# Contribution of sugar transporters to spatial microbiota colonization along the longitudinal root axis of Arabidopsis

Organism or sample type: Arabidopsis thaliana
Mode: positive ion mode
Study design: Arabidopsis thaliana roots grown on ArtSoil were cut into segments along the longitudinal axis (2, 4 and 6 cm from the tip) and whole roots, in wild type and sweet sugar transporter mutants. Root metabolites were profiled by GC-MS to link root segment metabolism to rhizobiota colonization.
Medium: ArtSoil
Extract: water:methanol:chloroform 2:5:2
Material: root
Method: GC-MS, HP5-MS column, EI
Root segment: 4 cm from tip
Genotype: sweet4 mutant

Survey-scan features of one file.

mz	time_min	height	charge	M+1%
577.2	19.13	2.8e3	1	60
325.9	19.13	2.6e3	-	-
248.9	19.13	2.0e3	-	-
535.0	19.13	1.9e3	1	52
413.0	19.13	1.7e3	-	-
385.0	19.13	1.5e3	1	36
353.0	19.13	1.5e3	-	-
579.1	19.13	1.5e3	1	41
462.9	19.13	1.3e3	1	35
235.0	19.13	1.3e3	1	24
323.0	19.13	1.3e3	-	-
369.1	19.13	1.0e4	-	-
505.2	19.13	8.5e3	1	33
489.1	19.13	3.0e3	1	51
206.0	19.13	2.3e3	-	-
459.0	19.13	1.9e3	-	-
579.2	19.13	1.3e3	1	45
409.2	19.18	1.3e3	-	-
206.0	19.24	1.6e3	-	-
204.1	19.26	3.1e3	-	-
361.1	19.27	1.8e3	-	-
91.0	19.31	2.7e3	-	-
206.1	19.31	1.7e3	-	-
129.0	19.32	3.4e3	-	-
371.3	19.33	8.2e3	1	37
239.1	19.33	2.1e3	-	-
203.0	19.33	2.0e3	-	-
71.1	19.33	2.7e3	-	-
205.0	19.33	2.1e3	-	-
85.0	19.33	2.1e3	-	-
101.0	19.33	2.0e3	-	-
116.0	19.33	1.4e3	-	-
361.1	19.45	2.4e3	1	37
179.0	19.48	1.5e3	-	-
221.0	19.51	4.6e3	1	27
295.0	19.51	2.8e3	-	-
345.1	19.51	2.1e3	-	-
369.1	19.51	1.8e3	1	29
260.0	19.51	1.5e3	1	22
246.1	19.51	4.8e3	1	22
232.1	19.51	3.3e3	-	-
128.0	19.51	2.1e3	-	-
219.0	19.51	2.0e3	-	-
355.0	19.51	1.8e3	1	36
68.0	19.51	1.3e3	-	-
373.1	19.51	1.3e3	1	38
218.1	19.51	5.6e3	-	-
156.9	19.51	1.3e3	-	-
397.4	19.58	2.5e3	1	35
145.0	19.58	2.1e3	-	-
117.0	19.58	5.1e3	-	-
132.0	19.58	3.9e3	-	-
204.1	19.66	5.2e3	-	-
129.0	19.76	4.3e3	-	-
185.0	19.95	2.0e3	-	-
203.0	19.95	1.1e4	-	-
241.1	19.95	5.9e3	-	-
142.0	19.95	5.8e3	-	-
134.0	19.95	5.4e3	-	-
81.0	19.95	5.2e3	-	-
199.0	19.95	4.8e3	1	23
109.0	19.95	4.6e3	-	-
307.1	19.95	4.3e3	1	31
102.1	19.95	4.3e3	-	-
116.0	19.95	3.9e3	-	-
156.0	19.95	3.4e3	-	-
255.0	19.95	3.2e3	-	-
201.0	19.95	3.1e3	-	-
151.0	19.95	2.9e3	-	-
242.1	19.95	2.3e3	-	-
187.0	19.95	2.2e3	-	-
167.0	19.95	1.8e3	-	-
275.0	19.95	1.7e3	1	23
374.1	19.95	1.7e3	1	39
128.0	19.95	1.7e3	-	-
278.1	19.95	1.3e3	-	-
155.1	19.96	1.2e4	-	-
259.1	19.96	1.2e4	1	30
321.2	19.96	1.1e4	1	24
206.1	19.96	1.0e4	-	-
145.1	19.96	9.8e3	-	-
215.1	19.96	9.6e3	-	-
291.1	19.96	9.4e3	-	-
450.2	19.96	7.4e3	-	-
247.1	19.96	7.1e3	1	21
347.1	19.96	7.1e3	1	33
232.1	19.96	6.4e3	-	-
306.1	19.96	6.3e3	-	-
101.0	19.96	6.1e3	-	-
163.0	19.96	6.0e3	-	-
227.1	19.96	5.6e3	-	-
293.1	19.96	5.5e3	1	31
183.0	19.96	5.2e3	-	-
89.0	19.96	5.2e3	-	-
435.2	19.96	5.0e3	-	-
113.0	19.96	4.8e3	-	-
87.0	19.96	4.4e3	-	-
317.1	19.96	4.1e3	-	-
175.0	19.96	4.0e3	-	-
173.0	19.96	3.8e3	-	-
141.0	19.96	3.8e3	-	-
292.1	19.96	3.8e3	-	-
249.0	19.96	3.4e3	-	-
303.1	19.96	3.4e3	-	-
153.0	19.96	3.2e3	-	-
318.1	19.96	2.7e3	-	-
289.1	19.96	2.6e3	-	-
99.0	19.96	2.6e3	-	-
181.0	19.96	2.5e3	-	-
139.0	19.96	2.4e3	-	-
304.1	19.96	2.2e3	-	-
464.2	19.96	2.1e3	-	-
154.0	19.96	2.0e3	-	-
373.1	19.96	1.9e3	-	-
228.1	19.96	1.8e3	-	-
335.1	19.96	1.8e3	1	32
225.0	19.96	1.8e3	1	18
88.0	19.96	1.7e3	-	-
114.0	19.96	1.6e3	-	-
195.0	19.96	1.5e3	-	-
256.0	19.96	1.3e3	-	-
176.0	19.96	1.3e3	-	-
265.0	19.96	1.1e4	1	29
345.1	19.96	9.8e3	1	36
339.0	19.96	6.1e3	-	-
177.0	19.96	5.9e3	1	23
233.1	19.96	5.8e3	-	-
403.0	19.96	4.9e3	1	25
475.0	19.96	4.7e3	1	41
417.1	19.96	4.7e3	1	34
115.0	19.96	4.4e3	-	-
359.1	19.96	4.3e3	-	-
577.2	19.96	3.2e3	-	-
436.2	19.96	3.1e3	-	-
463.1	19.96	3.0e3	-	-
263.0	19.96	2.5e3	1	28
340.0	19.96	2.4e3	-	-
235.0	19.96	2.3e3	-	-
234.0	19.96	2.3e3	-	-
202.0	19.96	2.2e3	-	-
277.1	19.96	2.2e3	-	-
385.0	19.96	2.1e3	-	-
61.0	19.96	1.9e3	-	-
477.0	19.96	1.8e3	1	35
491.1	19.96	1.7e3	1	31
184.0	19.96	1.7e3	-	-
533.0	19.96	1.5e3	1	48
563.1	19.96	1.5e3	1	59
310.7	19.96	1.4e3	-	-
164.0	19.96	1.3e3	-	-
299.0	19.96	1.3e3	-	-
505.2	19.96	1.1e4	1	34
325.0	19.96	1.0e4	1	31
279.0	19.96	8.7e3	-	-
399.0	19.96	6.6e3	1	43
461.0	19.96	5.1e3	1	44
489.1	19.96	5.0e3	1	42
280.1	19.96	3.7e3	-	-
413.1	19.96	3.4e3	1	39
161.0	19.96	3.1e3	-	-
535.0	19.96	3.0e3	1	44
459.0	19.96	2.9e3	1	44
251.0	19.96	2.7e3	-	-
353.1	19.96	2.4e3	-	-
578.2	19.96	2.1e3	-	-
285.0	19.96	2.0e3	1	24
473.0	19.96	1.8e3	-	-
579.2	19.96	1.8e3	1	35
487.1	19.96	1.8e3	1	46
405.0	19.96	1.5e3	1	40
384.9	19.97	2.0e3	-	-
210.0	19.97	1.8e3	-	-
270.1	19.97	2.5e3	-	-
197.0	19.98	5.1e3	1	21
213.1	20.01	4.9e3	1	20
97.0	20.01	3.7e3	-	-
85.0	20.01	3.4e3	-	-
159.0	20.01	2.8e3	-	-
98.0	20.01	2.6e3	-	-
112.1	20.01	2.3e3	-	-
82.0	20.01	2.1e3	-	-
84.0	20.01	2.0e3	-	-
201.1	20.01	6.9e3	1	23
313.2	20.01	5.0e3	1	27
71.1	20.01	4.7e3	-	-
83.0	20.01	4.5e3	-	-
111.1	20.01	4.4e3	-	-
329.2	20.01	4.0e3	1	35
247.1	20.01	3.1e3	-	-
95.1	20.01	3.1e3	-	-
70.1	20.01	2.6e3	-	-
139.1	20.01	2.4e3	-	-
123.0	20.01	1.9e3	-	-
172.0	20.01	1.5e3	-	-
125.0	20.01	1.4e3	-	-
469.3	20.01	1.3e3	1	49
215.1	20.09	2.3e3	-	-
328.1	20.09	1.5e3	-	-
95.1	20.09	4.6e3	-	-
143.0	20.09	4.1e3	1	17
